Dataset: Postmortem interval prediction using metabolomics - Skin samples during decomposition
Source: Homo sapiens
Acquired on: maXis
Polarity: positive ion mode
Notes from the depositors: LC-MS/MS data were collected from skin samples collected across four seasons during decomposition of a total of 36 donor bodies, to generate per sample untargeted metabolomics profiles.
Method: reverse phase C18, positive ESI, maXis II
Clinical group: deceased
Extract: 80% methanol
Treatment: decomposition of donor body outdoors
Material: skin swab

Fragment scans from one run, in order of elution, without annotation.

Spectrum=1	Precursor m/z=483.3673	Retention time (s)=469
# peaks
(91.048 | 13)  (97.104 | 15)
(111.112 | 10)  (115.079 | 17)
(125.072 | 12)  (154.087 | 12)
(159.087 | 11)  (171.093 | 23)
(177.125 | 9)  (190.120 | 13)
(195.095 | 13)  (227.084 | 17)
(227.124 | 26)  (263.135 | 10)
(271.148 | 17)  (295.251 | 10)
(300.302 | 9)  (323.217 | 21)
(345.287 | 20)  (445.369 | 28)
(449.351 | 11)  (454.139 | 12)
(465.287 | 10)  (466.401 | 9)
(467.289 | 10)  (481.330 | 21)
(481.381 | 11)  (483.370 | 100)

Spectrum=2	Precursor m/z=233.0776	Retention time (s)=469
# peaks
(95.081 | 8)  (233.076 | 100)

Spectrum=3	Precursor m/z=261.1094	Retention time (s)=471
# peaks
(109.098 | 12)  (261.110 | 100)

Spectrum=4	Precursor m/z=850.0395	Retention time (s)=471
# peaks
(155.034 | 11)  (155.977 | 11)
(165.131 | 11)  (173.132 | 12)
(240.137 | 14)  (261.112 | 10)
(271.909 | 11)  (273.068 | 11)
(333.289 | 14)  (337.089 | 11)
(410.164 | 10)  (431.921 | 16)
(449.326 | 14)  (479.370 | 11)
(535.374 | 12)  (536.362 | 13)
(566.454 | 11)  (567.375 | 12)
(655.968 | 10)  (675.971 | 12)
(678.462 | 11)  (807.701 | 13)
(807.873 | 15)  (807.994 | 100)
(808.995 | 23)  (847.537 | 23)
(847.604 | 17)  (850.027 | 28)

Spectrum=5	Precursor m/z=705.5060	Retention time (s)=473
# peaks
(184.073 | 75)  (204.139 | 16)
(229.053 | 14)  (277.046 | 17)
(365.112 | 71)  (365.138 | 100)
(366.137 | 30)  (522.439 | 18)
(540.423 | 25)  (540.461 | 83)
(541.385 | 18)  (541.428 | 28)
(541.464 | 37)  (542.432 | 100)
(543.426 | 19)  (543.471 | 17)
(544.453 | 15)  (664.077 | 18)
(685.514 | 14)  (702.465 | 22)
(702.517 | 30)  (702.571 | 15)
(703.288 | 15)  (703.373 | 14)
(703.460 | 41)  (703.501 | 40)
(703.551 | 23)  (705.516 | 95)

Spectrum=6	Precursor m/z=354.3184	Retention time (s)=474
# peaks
(95.088 | 35)  (147.078 | 24)
(178.166 | 21)  (195.185 | 23)
(209.187 | 40)  (239.119 | 21)
(295.288 | 19)  (313.276 | 28)
(319.307 | 18)  (331.306 | 100)
(332.208 | 21)  (337.300 | 23)
(352.326 | 13)

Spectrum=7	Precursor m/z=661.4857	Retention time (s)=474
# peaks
(89.059 | 9)  (173.084 | 7)
(181.120 | 8)  (191.180 | 7)
(205.010 | 5)  (219.050 | 5)
(266.205 | 5)  (279.192 | 8)
(288.135 | 6)  (337.113 | 5)
(347.143 | 6)  (369.312 | 5)
(375.252 | 6)  (383.179 | 6)
(411.371 | 7)  (460.198 | 5)
(472.364 | 7)  (488.342 | 6)
(505.358 | 5)  (507.340 | 6)
(513.360 | 6)  (598.372 | 6)
(602.475 | 6)  (615.376 | 6)
(617.392 | 5)  (658.479 | 6)
(659.454 | 9)  (661.485 | 100)

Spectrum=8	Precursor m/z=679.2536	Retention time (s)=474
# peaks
(183.208 | 5)  (187.097 | 5)
(221.112 | 5)  (239.141 | 5)
(261.112 | 5)  (281.194 | 5)
(332.142 | 4)  (337.103 | 47)
(338.112 | 9)  (361.242 | 6)
(365.137 | 100)  (366.115 | 18)
(366.147 | 17)  (367.138 | 4)
(367.259 | 4)  (380.218 | 7)
(498.432 | 5)  (505.348 | 5)
(516.475 | 6)  (517.448 | 7)
(597.930 | 5)  (616.486 | 6)
(663.514 | 4)  (675.448 | 7)
(676.403 | 6)  (676.465 | 7)
(677.414 | 8)  (677.470 | 8)

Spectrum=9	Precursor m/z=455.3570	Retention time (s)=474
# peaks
(97.101 | 18)  (109.103 | 17)
(111.029 | 17)  (111.121 | 15)
(123.119 | 21)  (133.109 | 15)
(140.072 | 20)  (152.129 | 19)
(159.081 | 14)  (170.168 | 14)
(179.185 | 15)  (182.145 | 17)
(188.142 | 16)  (235.172 | 23)
(327.076 | 37)  (360.246 | 14)
(368.850 | 16)  (369.133 | 21)
(370.124 | 16)  (411.160 | 29)
(413.312 | 14)  (413.369 | 17)
(437.323 | 17)  (439.386 | 15)
(453.215 | 34)  (453.353 | 39)
(453.383 | 26)  (455.351 | 100)

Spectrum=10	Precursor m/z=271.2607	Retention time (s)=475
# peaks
(89.061 | 7)  (95.089 | 2)
(101.058 | 5)  (117.095 | 10)
(131.105 | 5)  (159.137 | 6)
(174.148 | 5)  (177.045 | 5)
(205.179 | 8)  (253.191 | 3)
(271.259 | 100)

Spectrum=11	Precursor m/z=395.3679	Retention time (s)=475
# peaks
(81.049 | 82)  (97.069 | 71)
(105.061 | 50)  (108.060 | 78)
(109.059 | 46)  (109.098 | 71)
(111.118 | 84)  (139.141 | 54)
(151.105 | 67)  (163.145 | 92)
(173.109 | 49)  (188.160 | 50)
(189.112 | 50)  (200.155 | 47)
(201.164 | 77)  (206.112 | 57)
(215.187 | 93)  (256.202 | 53)
(297.244 | 66)  (329.296 | 53)
(329.321 | 51)  (331.322 | 52)
(338.118 | 49)  (339.288 | 71)
(353.314 | 100)  (375.258 | 63)
(393.271 | 76)  (393.335 | 48)

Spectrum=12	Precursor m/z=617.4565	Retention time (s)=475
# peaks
(123.120 | 4)  (161.139 | 3)
(175.137 | 3)  (176.154 | 3)
(199.124 | 2)  (232.059 | 3)
(288.164 | 2)  (295.167 | 4)
(301.067 | 3)  (305.170 | 3)
(317.158 | 15)  (318.188 | 2)
(319.201 | 6)  (335.199 | 3)
(336.183 | 3)  (342.252 | 3)
(361.219 | 3)  (395.300 | 3)
(395.358 | 2)  (417.332 | 3)
(427.313 | 2)  (443.337 | 3)
(488.310 | 3)  (582.653 | 3)
(614.478 | 4)  (614.508 | 3)
(615.431 | 7)  (617.457 | 100)

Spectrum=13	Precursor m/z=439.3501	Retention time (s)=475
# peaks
(121.099 | 24)  (139.112 | 19)
(159.109 | 19)  (175.128 | 16)
(175.145 | 28)  (183.209 | 25)
(184.117 | 18)  (187.146 | 22)
(191.186 | 30)  (203.120 | 20)
(217.082 | 16)  (219.175 | 16)
(229.158 | 27)  (233.153 | 49)
(233.229 | 18)  (235.161 | 50)
(241.161 | 22)  (269.191 | 17)
(327.270 | 16)  (343.275 | 18)
(355.266 | 16)  (383.319 | 16)
(421.319 | 32)  (421.354 | 54)
(422.339 | 31)  (437.313 | 23)
(437.350 | 41)  (439.349 | 100)

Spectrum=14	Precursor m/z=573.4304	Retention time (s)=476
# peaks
(91.060 | 2)  (105.033 | 3)
(130.100 | 2)  (149.101 | 3)
(177.104 | 2)  (183.171 | 2)
(208.130 | 3)  (209.118 | 4)
(213.081 | 2)  (219.063 | 2)
(223.082 | 3)  (273.228 | 2)
(277.212 | 2)  (293.208 | 3)
(327.204 | 2)  (333.230 | 2)
(337.108 | 5)  (365.127 | 3)
(374.057 | 2)  (437.325 | 3)
(455.357 | 3)  (467.361 | 3)
(478.340 | 2)  (479.206 | 3)
(555.418 | 2)  (570.446 | 3)
(571.400 | 3)  (573.431 | 100)

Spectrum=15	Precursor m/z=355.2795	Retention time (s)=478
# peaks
(93.032 | 8)  (95.009 | 11)
(97.105 | 10)  (107.073 | 9)
(109.099 | 15)  (115.084 | 8)
(117.073 | 12)  (143.110 | 7)
(155.075 | 3)  (179.877 | 2)
(189.119 | 10)  (209.188 | 8)
(217.083 | 11)  (233.218 | 10)
(313.260 | 5)  (331.274 | 13)
(331.300 | 32)  (332.062 | 3)
(332.129 | 4)  (332.314 | 19)
(353.237 | 6)  (353.262 | 7)
(353.293 | 6)  (355.276 | 100)

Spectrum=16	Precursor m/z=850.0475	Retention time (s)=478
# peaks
(101.060 | 11)  (189.096 | 8)
(191.053 | 8)  (195.111 | 10)
(227.122 | 9)  (295.096 | 8)
(304.913 | 8)  (320.918 | 8)
(335.194 | 8)  (337.095 | 10)
(337.951 | 11)  (348.941 | 8)
(409.168 | 8)  (477.305 | 10)
(533.356 | 8)  (563.976 | 13)
(611.364 | 9)  (613.564 | 11)
(632.563 | 15)  (675.941 | 12)
(675.992 | 14)  (807.891 | 8)
(808.003 | 100)  (808.962 | 12)
(809.006 | 10)  (847.570 | 12)
(848.534 | 10)  (850.041 | 17)

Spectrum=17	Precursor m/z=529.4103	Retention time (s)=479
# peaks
(81.069 | 18)  (107.076 | 24)
(109.099 | 23)  (148.063 | 20)
(151.121 | 32)  (159.073 | 25)
(190.100 | 20)  (201.168 | 22)
(212.000 | 20)  (241.142 | 26)
(251.052 | 21)  (259.166 | 20)
(271.202 | 23)  (294.851 | 21)
(325.126 | 29)  (332.209 | 20)
(340.256 | 19)  (344.236 | 29)
(354.363 | 21)  (381.197 | 34)
(385.315 | 25)  (405.311 | 21)
(461.266 | 20)  (509.394 | 19)
(526.282 | 23)  (527.325 | 25)
(527.381 | 22)  (529.407 | 100)

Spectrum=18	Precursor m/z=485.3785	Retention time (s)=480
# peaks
(143.108 | 12)  (167.136 | 6)
(172.033 | 7)  (183.187 | 9)
(201.132 | 8)  (205.163 | 10)
(215.153 | 7)  (227.114 | 6)
(227.147 | 9)  (235.217 | 6)
(249.148 | 13)  (250.210 | 10)
(255.126 | 8)  (279.212 | 6)
(293.210 | 9)  (297.241 | 6)
(298.264 | 6)  (421.066 | 6)
(447.234 | 6)  (447.338 | 14)
(447.364 | 9)  (449.245 | 6)
(453.338 | 9)  (464.368 | 8)
(469.411 | 8)  (483.289 | 9)
(483.330 | 17)  (485.380 | 100)

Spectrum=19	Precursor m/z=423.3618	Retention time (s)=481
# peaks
(96.092 | 18)  (109.101 | 15)
(123.120 | 18)  (127.109 | 18)
(147.116 | 20)  (177.169 | 22)
(179.130 | 17)  (179.155 | 16)
(180.993 | 15)  (187.140 | 16)
(189.176 | 21)  (199.144 | 16)
(207.158 | 18)  (213.154 | 23)
(217.201 | 19)  (228.088 | 17)
(243.203 | 16)  (245.224 | 27)
(259.196 | 17)  (267.210 | 16)
(286.222 | 20)  (299.237 | 18)
(300.240 | 20)  (367.084 | 22)
(405.342 | 20)  (405.375 | 19)
(421.309 | 16)  (423.359 | 100)

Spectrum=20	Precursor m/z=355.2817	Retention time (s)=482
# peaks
(119.090 | 41)  (132.102 | 48)
(151.102 | 33)  (171.172 | 52)
(183.143 | 26)  (199.175 | 29)
(207.139 | 28)  (210.120 | 10)
(261.207 | 26)  (270.241 | 24)
(279.241 | 21)  (280.218 | 23)
(283.244 | 39)  (313.284 | 34)
(321.292 | 39)  (331.299 | 100)
(332.293 | 26)  (334.266 | 39)
(335.267 | 37)  (336.321 | 34)
(338.360 | 31)  (339.334 | 30)
(353.212 | 49)  (353.254 | 32)
(353.290 | 30)

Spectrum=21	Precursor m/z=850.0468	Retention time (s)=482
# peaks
(138.057 | 9)  (182.132 | 9)
(223.164 | 10)  (246.909 | 15)
(255.949 | 9)  (267.994 | 12)
(278.131 | 9)  (287.242 | 9)
(294.234 | 9)  (340.935 | 10)
(365.140 | 10)  (399.253 | 12)
(429.259 | 9)  (431.288 | 11)
(471.970 | 9)  (538.357 | 9)
(583.979 | 11)  (675.993 | 22)
(686.554 | 9)  (695.972 | 11)
(807.996 | 100)  (809.020 | 22)
(846.515 | 11)  (847.511 | 13)
(847.590 | 9)  (847.716 | 10)
(848.523 | 11)  (850.055 | 39)

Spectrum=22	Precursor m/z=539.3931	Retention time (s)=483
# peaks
(95.046 | 81)  (95.073 | 91)
(111.082 | 92)  (111.126 | 89)
(144.073 | 58)  (151.112 | 58)
(167.150 | 73)  (183.092 | 70)
(185.076 | 96)  (214.115 | 69)
(241.127 | 89)  (267.257 | 61)
(277.048 | 73)  (277.222 | 87)
(289.130 | 51)  (313.240 | 68)
(328.299 | 76)  (337.096 | 58)
(396.296 | 58)  (401.333 | 85)
(409.353 | 88)  (449.659 | 54)
(476.394 | 59)  (504.302 | 61)
(505.364 | 49)  (519.411 | 78)
(537.350 | 74)  (537.402 | 100)

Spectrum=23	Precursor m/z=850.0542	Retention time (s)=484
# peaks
(125.127 | 12)  (228.900 | 11)
(257.936 | 15)  (311.234 | 12)
(353.309 | 15)  (361.104 | 11)
(365.143 | 21)  (391.291 | 15)
(419.302 | 17)  (419.326 | 14)
(423.182 | 11)  (451.334 | 24)
(451.953 | 14)  (452.348 | 17)
(471.966 | 11)  (505.323 | 17)
(523.955 | 17)  (543.957 | 13)
(563.974 | 17)  (655.971 | 14)
(675.953 | 15)  (805.824 | 12)
(807.867 | 24)  (807.998 | 100)
(808.945 | 12)  (809.022 | 17)
(847.537 | 23)  (848.487 | 12)

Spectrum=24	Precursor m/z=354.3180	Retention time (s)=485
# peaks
(93.061 | 18)  (96.082 | 22)
(145.107 | 28)  (150.109 | 22)
(310.355 | 32)  (311.286 | 12)
(313.224 | 30)  (313.297 | 55)
(314.253 | 24)  (314.333 | 19)
(319.272 | 23)  (331.297 | 64)
(332.298 | 30)  (337.297 | 26)
(349.312 | 18)  (354.314 | 100)

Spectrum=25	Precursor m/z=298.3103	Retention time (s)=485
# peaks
(85.101 | 4)  (95.085 | 9)
(101.878 | 7)  (102.088 | 9)
(111.118 | 13)  (144.146 | 11)
(239.245 | 9)  (262.249 | 10)
(263.268 | 6)  (279.175 | 8)
(279.229 | 7)  (279.271 | 10)
(298.307 | 100)

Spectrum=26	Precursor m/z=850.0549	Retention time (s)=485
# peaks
(100.066 | 11)  (173.083 | 9)
(182.075 | 13)  (199.172 | 8)
(223.031 | 13)  (227.930 | 14)
(234.226 | 11)  (245.918 | 12)
(360.921 | 12)  (365.144 | 9)
(385.273 | 11)  (387.312 | 9)
(391.907 | 9)  (409.907 | 12)
(456.322 | 10)  (459.319 | 14)
(495.989 | 9)  (500.988 | 9)
(543.776 | 9)  (550.344 | 9)
(676.000 | 16)  (692.340 | 9)
(807.905 | 14)  (808.001 | 100)
(808.995 | 24)  (847.553 | 26)
(847.630 | 11)  (850.054 | 41)

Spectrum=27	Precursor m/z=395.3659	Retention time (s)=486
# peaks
(81.068 | 82)  (97.103 | 63)
(107.089 | 59)  (111.116 | 59)
(112.124 | 44)  (113.053 | 37)
(123.123 | 58)  (128.068 | 47)
(133.101 | 100)  (145.074 | 36)
(145.105 | 65)  (147.120 | 65)
(149.117 | 36)  (157.102 | 65)
(159.088 | 37)  (159.119 | 58)
(163.145 | 44)  (173.130 | 37)
(174.137 | 41)  (185.140 | 53)
(193.190 | 42)  (213.156 | 37)
(255.201 | 55)  (265.247 | 39)
(287.243 | 42)  (316.283 | 37)
(377.271 | 52)  (393.339 | 64)

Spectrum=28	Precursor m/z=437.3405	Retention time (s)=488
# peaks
(93.069 | 13)  (99.086 | 9)
(105.057 | 15)  (125.092 | 12)
(127.112 | 19)  (175.143 | 20)
(175.984 | 9)  (182.050 | 12)
(189.174 | 16)  (213.135 | 14)
(219.144 | 12)  (235.202 | 11)
(275.192 | 12)  (296.262 | 13)
(305.279 | 9)  (307.258 | 11)
(341.309 | 10)  (366.340 | 11)
(395.222 | 15)  (402.197 | 10)
(418.310 | 12)  (419.320 | 10)
(419.338 | 10)  (419.374 | 14)
(421.381 | 10)  (423.221 | 12)
(423.324 | 11)  (437.337 | 100)

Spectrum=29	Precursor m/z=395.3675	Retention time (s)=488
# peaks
(81.070 | 50)  (95.044 | 20)
(109.098 | 25)  (131.074 | 6)
(134.103 | 31)  (145.088 | 12)
(165.159 | 23)  (171.101 | 18)
(173.151 | 22)  (174.139 | 16)
(175.058 | 7)  (181.074 | 4)
(186.099 | 15)  (195.116 | 17)
(202.168 | 19)  (213.159 | 24)
(235.241 | 20)  (273.243 | 13)
(283.220 | 11)  (377.342 | 21)
(379.299 | 11)  (379.356 | 19)
(393.317 | 25)  (393.343 | 30)
(395.370 | 100)

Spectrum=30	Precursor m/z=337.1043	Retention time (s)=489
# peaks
(125.869 | 1)  (131.974 | 1)
(164.070 | 2)  (248.201 | 1)
(253.248 | 2)  (335.252 | 2)
(337.106 | 100)

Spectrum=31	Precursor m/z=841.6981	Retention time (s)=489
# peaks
(321.243 | 5)  (347.130 | 4)
(401.336 | 56)  (402.338 | 14)
(441.251 | 6)  (441.371 | 100)
(442.374 | 27)

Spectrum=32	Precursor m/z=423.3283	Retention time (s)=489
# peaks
(95.086 | 39)  (109.100 | 47)
(111.078 | 26)  (117.086 | 27)
(125.115 | 27)  (151.098 | 43)
(173.094 | 28)  (175.148 | 35)
(179.156 | 26)  (180.985 | 41)
(189.133 | 34)  (217.137 | 25)
(219.161 | 25)  (227.168 | 33)
(237.051 | 39)  (257.198 | 31)
(279.277 | 37)  (311.120 | 33)
(312.107 | 30)  (349.175 | 30)
(367.195 | 29)  (385.350 | 29)
(403.337 | 36)  (407.317 | 28)
(421.251 | 26)  (421.329 | 80)
(421.359 | 63)  (423.322 | 100)

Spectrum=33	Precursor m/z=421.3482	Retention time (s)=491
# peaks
(142.172 | 8)  (176.141 | 7)
(177.165 | 18)  (178.172 | 7)
(179.142 | 9)  (185.101 | 8)
(186.019 | 9)  (203.140 | 9)
(206.167 | 10)  (215.186 | 9)
(229.190 | 11)  (230.190 | 7)
(237.054 | 8)  (243.212 | 15)
(255.201 | 7)  (267.235 | 9)
(269.227 | 14)  (270.178 | 9)
(288.112 | 8)  (327.243 | 8)
(337.234 | 9)  (349.166 | 10)
(377.229 | 12)  (382.265 | 8)
(401.312 | 7)  (405.347 | 8)
(419.300 | 8)  (421.351 | 100)

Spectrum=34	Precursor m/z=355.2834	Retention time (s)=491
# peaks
(97.094 | 13)  (109.101 | 15)
(148.116 | 13)  (254.266 | 10)
(259.173 | 20)  (283.254 | 12)
(300.243 | 15)  (304.303 | 14)
(323.183 | 18)  (337.339 | 17)
(352.663 | 3)  (353.208 | 12)
(355.286 | 100)

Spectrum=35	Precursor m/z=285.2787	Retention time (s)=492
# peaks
(85.100 | 33)  (89.057 | 49)
(97.063 | 41)  (103.072 | 100)
(122.104 | 39)  (125.095 | 33)
(139.107 | 46)  (145.099 | 31)
(173.154 | 54)  (187.173 | 42)
(191.178 | 30)  (233.214 | 40)
(252.117 | 40)  (283.225 | 31)

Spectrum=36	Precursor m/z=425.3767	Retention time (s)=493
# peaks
(95.085 | 28)  (109.097 | 53)
(125.063 | 51)  (143.069 | 27)
(160.121 | 21)  (163.139 | 22)
(189.169 | 37)  (190.181 | 23)
(191.169 | 43)  (191.189 | 22)
(203.178 | 28)  (205.194 | 57)
(206.207 | 31)  (215.179 | 40)
(217.198 | 52)  (245.221 | 30)
(247.243 | 34)  (249.252 | 20)
(252.259 | 26)  (267.267 | 22)
(268.276 | 21)  (271.240 | 50)
(285.243 | 23)  (302.248 | 22)
(407.361 | 100)  (409.327 | 28)
(423.325 | 55)  (423.362 | 36)

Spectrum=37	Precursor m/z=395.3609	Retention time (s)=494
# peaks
(97.105 | 71)  (107.068 | 80)
(107.090 | 76)  (118.037 | 86)
(125.082 | 100)  (161.135 | 66)
(162.117 | 40)  (163.149 | 86)
(173.141 | 65)  (179.183 | 34)
(185.098 | 57)  (199.148 | 38)
(203.178 | 79)  (207.192 | 70)
(227.196 | 61)  (235.232 | 60)
(301.273 | 36)  (308.213 | 49)
(324.323 | 49)  (337.111 | 96)
(353.321 | 41)  (368.307 | 43)
(375.316 | 54)  (376.260 | 49)
(376.378 | 44)  (377.335 | 49)
(393.157 | 46)  (393.286 | 81)

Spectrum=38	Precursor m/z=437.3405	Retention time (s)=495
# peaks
(99.045 | 17)  (101.061 | 21)
(109.099 | 15)  (113.061 | 19)
(123.118 | 17)  (149.094 | 19)
(159.085 | 16)  (173.124 | 12)
(177.078 | 18)  (187.151 | 12)
(193.178 | 14)  (193.201 | 17)
(201.165 | 13)  (204.161 | 12)
(213.123 | 17)  (219.167 | 12)
(233.147 | 14)  (235.168 | 22)
(257.208 | 15)  (313.232 | 14)
(361.254 | 13)  (383.294 | 28)
(402.352 | 15)  (419.369 | 12)
(435.323 | 17)  (435.352 | 12)
(435.389 | 13)  (437.342 | 100)

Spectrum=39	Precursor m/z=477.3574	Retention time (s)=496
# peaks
(95.085 | 59)  (163.064 | 77)
(165.082 | 59)  (173.044 | 75)
(191.145 | 44)  (203.191 | 77)
(233.067 | 63)  (237.115 | 54)
(242.185 | 42)  (285.265 | 53)
(303.236 | 47)  (304.230 | 100)
(333.313 | 68)  (413.306 | 65)
(438.340 | 46)  (457.361 | 54)
(459.289 | 51)  (461.344 | 86)
(474.333 | 91)  (474.415 | 35)
(475.310 | 43)  (475.382 | 29)

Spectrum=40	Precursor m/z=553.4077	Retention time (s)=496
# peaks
(93.072 | 13)  (95.054 | 11)
(97.069 | 8)  (113.135 | 14)
(127.112 | 9)  (133.008 | 6)
(155.110 | 8)  (184.777 | 4)
(189.111 | 10)  (237.210 | 7)
(277.115 | 5)  (279.212 | 10)
(293.196 | 9)  (296.164 | 12)
(318.184 | 10)  (330.253 | 5)
(371.229 | 7)  (390.277 | 11)
(423.340 | 7)  (455.315 | 9)
(537.515 | 6)  (550.414 | 11)
(551.272 | 6)  (551.335 | 6)
(551.388 | 23)  (551.422 | 12)
(551.462 | 7)  (553.410 | 100)

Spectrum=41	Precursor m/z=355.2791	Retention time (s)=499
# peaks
(83.087 | 11)  (157.060 | 11)
(159.105 | 16)  (167.090 | 13)
(193.201 | 10)  (198.175 | 7)
(241.153 | 17)  (244.180 | 15)
(275.205 | 11)  (319.311 | 8)
(331.282 | 12)  (353.251 | 12)
(353.283 | 11)  (355.278 | 100)

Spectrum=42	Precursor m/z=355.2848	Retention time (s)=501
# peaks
(95.091 | 17)  (107.092 | 15)
(125.097 | 16)  (143.107 | 20)
(175.113 | 20)  (203.172 | 16)
(277.208 | 14)  (277.278 | 13)
(312.324 | 9)  (319.292 | 5)
(333.320 | 9)  (337.315 | 22)
(353.263 | 16)  (353.334 | 11)
(355.281 | 100)

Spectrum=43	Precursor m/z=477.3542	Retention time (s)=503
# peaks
(111.119 | 6)  (167.105 | 4)
(185.147 | 5)  (193.084 | 6)
(224.122 | 3)  (229.187 | 4)
(236.127 | 5)  (251.094 | 6)
(262.249 | 5)  (279.235 | 3)
(297.241 | 5)  (303.227 | 5)
(307.286 | 6)  (333.273 | 4)
(341.280 | 6)  (343.287 | 2)
(364.265 | 4)  (387.144 | 4)
(418.326 | 5)  (419.323 | 4)
(433.325 | 5)  (437.350 | 4)
(443.342 | 3)  (457.320 | 4)
(474.412 | 4)  (475.356 | 9)
(475.400 | 9)  (477.361 | 100)

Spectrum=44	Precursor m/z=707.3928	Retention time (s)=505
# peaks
(117.060 | 3)  (117.093 | 5)
(175.098 | 3)  (202.103 | 3)
(204.138 | 4)  (231.158 | 3)
(233.161 | 4)  (259.165 | 4)
(293.130 | 3)  (319.225 | 4)
(337.102 | 10)  (365.134 | 13)
(366.138 | 3)  (419.139 | 3)
(465.322 | 3)  (505.239 | 3)
(505.289 | 4)  (539.207 | 3)
(577.279 | 4)  (579.923 | 3)
(596.243 | 3)  (651.324 | 7)
(652.268 | 3)  (652.332 | 5)
(653.305 | 3)  (704.528 | 3)
(705.513 | 5)  (707.394 | 100)

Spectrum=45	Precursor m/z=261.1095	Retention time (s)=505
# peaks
(109.071 | 10)  (217.160 | 8)
(259.155 | 6)  (261.111 | 100)

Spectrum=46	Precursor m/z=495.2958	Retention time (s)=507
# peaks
(113.065 | 61)  (139.060 | 52)
(151.091 | 38)  (181.126 | 63)
(195.100 | 52)  (211.138 | 54)
(229.096 | 36)  (248.188 | 54)
(275.101 | 48)  (277.191 | 50)
(278.248 | 41)  (280.244 | 62)
(293.172 | 37)  (327.078 | 100)
(354.264 | 53)  (366.343 | 41)
(406.250 | 38)  (411.151 | 66)
(431.330 | 44)  (454.350 | 45)
(457.378 | 51)  (472.287 | 37)
(475.469 | 67)  (489.820 | 41)
(492.360 | 39)  (493.282 | 75)
(493.321 | 75)  (493.382 | 58)

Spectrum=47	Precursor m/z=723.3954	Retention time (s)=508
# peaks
(168.082 | 2)  (183.093 | 2)
(211.092 | 2)  (299.148 | 2)
(337.086 | 2)  (365.127 | 3)
(409.169 | 2)  (421.208 | 2)
(443.084 | 2)  (499.131 | 4)
(500.109 | 2)  (537.182 | 2)
(555.190 | 6)  (555.226 | 4)
(556.196 | 2)  (556.224 | 3)
(611.255 | 6)  (612.268 | 3)
(664.470 | 2)  (667.286 | 4)
(667.345 | 11)  (668.305 | 3)
(691.496 | 2)  (720.477 | 3)
(721.393 | 8)  (721.460 | 4)
(721.506 | 4)  (723.394 | 100)

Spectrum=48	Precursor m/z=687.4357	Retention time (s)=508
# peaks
(115.101 | 32)  (149.057 | 47)
(179.013 | 41)  (187.135 | 32)
(199.153 | 44)  (203.134 | 33)
(221.008 | 40)  (239.026 | 33)
(248.999 | 37)  (251.017 | 50)
(295.008 | 36)  (297.021 | 61)
(300.147 | 37)  (315.038 | 100)
(371.100 | 51)  (376.280 | 34)
(427.136 | 45)  (466.318 | 38)
(483.189 | 52)  (484.186 | 37)
(484.267 | 42)  (557.280 | 75)
(611.271 | 41)  (613.048 | 33)
(613.361 | 74)  (614.333 | 37)
(685.380 | 49)  (685.487 | 91)

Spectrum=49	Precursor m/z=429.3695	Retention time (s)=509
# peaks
(95.088 | 9)  (98.071 | 13)
(105.072 | 16)  (119.061 | 12)
(147.114 | 12)  (159.116 | 11)
(161.135 | 9)  (163.148 | 12)
(199.147 | 11)  (215.180 | 13)
(221.224 | 10)  (223.159 | 14)
(235.162 | 15)  (241.230 | 10)
(244.219 | 10)  (247.247 | 17)
(253.206 | 12)  (255.167 | 10)
(257.076 | 14)  (269.177 | 9)
(297.217 | 10)  (315.272 | 15)
(368.299 | 12)  (411.342 | 16)
(412.366 | 11)  (427.321 | 26)
(427.358 | 100)  (427.458 | 9)

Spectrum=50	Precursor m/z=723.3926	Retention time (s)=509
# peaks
(180.140 | 6)  (211.098 | 9)
(229.098 | 5)  (240.110 | 7)
(262.065 | 6)  (282.265 | 6)
(321.151 | 6)  (345.109 | 5)
(365.159 | 5)  (369.057 | 5)
(402.230 | 7)  (479.146 | 8)
(479.369 | 6)  (491.248 | 6)
(499.135 | 7)  (542.411 | 13)
(555.211 | 13)  (611.257 | 13)
(613.270 | 5)  (648.441 | 5)
(664.432 | 6)  (668.355 | 6)
(720.444 | 9)  (720.507 | 6)
(721.412 | 15)  (721.454 | 17)
(721.526 | 9)  (723.396 | 100)

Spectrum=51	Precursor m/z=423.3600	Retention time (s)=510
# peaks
(95.083 | 18)  (107.084 | 22)
(109.102 | 24)  (133.107 | 11)
(135.120 | 12)  (145.104 | 12)
(172.123 | 13)  (173.129 | 16)
(175.155 | 16)  (177.157 | 22)
(180.991 | 21)  (189.157 | 18)
(190.171 | 15)  (191.182 | 13)
(205.092 | 11)  (213.153 | 15)
(253.185 | 15)  (255.212 | 14)
(259.146 | 13)  (259.202 | 12)
(269.213 | 17)  (277.218 | 11)
(283.248 | 18)  (327.267 | 23)
(328.264 | 11)  (395.361 | 16)
(421.320 | 15)  (423.356 | 100)
